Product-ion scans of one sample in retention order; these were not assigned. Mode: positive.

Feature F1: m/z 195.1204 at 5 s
54.987:79 56.968:18 58.069:54 89.061:225 89.078:45 98.975:520 107.049:12 108.050:83 108.057:37 111.063:38 133.089:202 135.044:108 136.048:179 153.117:29 154.119:163 158.988:30 158.998:236 159.031:90 177.007:48 195.122:999

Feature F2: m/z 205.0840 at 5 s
84.995:155 85.000:181 103.004:341 118.087:565 118.122:396 119.975:184 124.070:187 124.085:624 127.949:570 142.119:200 145.009:101 152.076:276 152.108:69 163.973:72 170.087:439 170.120:548 186.998:536 187.128:613 188.099:999

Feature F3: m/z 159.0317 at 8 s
54.990:135 56.967:24 57.046:21 71.956:41 81.075:41 95.087:28 97.065:68 97.071:35 98.976:999 99.978:78 117.103:74 141.058:81 141.088:248 159.033:71

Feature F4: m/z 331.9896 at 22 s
234.013:322 249.987:999 331.991:341

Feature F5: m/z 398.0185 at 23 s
218.037:108 234.012:999 241.996:31 249.988:127 299.042:24 300.002:116 300.042:102 316.015:367 321.885:32 323.918:31 398.021:457

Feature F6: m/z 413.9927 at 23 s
234.012:381 249.987:999 315.958:28 316.018:198 331.989:283 413.993:431

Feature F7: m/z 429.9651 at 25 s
234.013:137 249.988:999 328.152:20 331.945:20 331.991:362 347.966:124 429.969:292

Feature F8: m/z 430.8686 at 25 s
136.940:677 234.917:999 235.017:25 249.989:33 250.990:65 331.992:22 332.894:895 332.994:26 371.102:28 430.869:222

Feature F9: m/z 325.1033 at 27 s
94.932:7 112.894:8 114.894:17 136.942:34 137.039:20 138.973:12 139.018:29 144.926:28 152.023:15 153.031:9 160.901:158 166.950:9 180.055:16 182.965:13 195.040:61 207.012:11 208.175:16 209.054:41 212.119:7 227.068:35 234.117:15 236.082:15 243.052:11 243.073:15 243.090:15 243.124:15 247.129:12 250.854:8 250.987:12 251.067:12 265.103:12 295.175:54 297.184:8 308.149:21 308.208:13 325.103:999

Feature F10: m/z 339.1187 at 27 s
96.922:5 112.900:6 114.893:13 114.963:11 136.938:9 136.978:23 139.013:7 159.000:13 166.040:10 166.952:6 209.058:47 209.083:14 233.145:21 233.161:6 241.083:22 251.108:9 253.092:8 257.075:12 257.100:17 262.942:7 265.092:6 265.106:5 269.127:63 278.953:47 279.049:5 279.065:7 292.134:6 294.904:17 294.959:8 307.143:6 321.244:19 322.127:8 322.326:6 339.119:999

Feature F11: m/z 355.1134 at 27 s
94.928:9 112.897:19 114.895:34 136.942:42 136.976:8 137.034:14 137.063:9 139.012:9 153.029:6 160.902:11 176.874:13 181.021:13 222.992:17 225.054:41 228.820:9 235.033:6 253.169:6 257.060:21 257.084:14 257.135:20 261.025:10 272.828:13 273.013:10 273.129:8 279.093:8 294.931:143 295.033:13 295.089:6 308.091:7 310.823:9 310.873:17 310.891:7 319.066:15 321.316:9 338.342:101 355.118:999

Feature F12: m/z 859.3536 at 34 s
425.134:999 445.236:53 453.167:49 473.178:913 473.263:212 859.354:495

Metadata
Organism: Homo sapiens
This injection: strain: GSC 8-11; genotype: ACADM knockdown (shACADM6); material: cultured cells
Project: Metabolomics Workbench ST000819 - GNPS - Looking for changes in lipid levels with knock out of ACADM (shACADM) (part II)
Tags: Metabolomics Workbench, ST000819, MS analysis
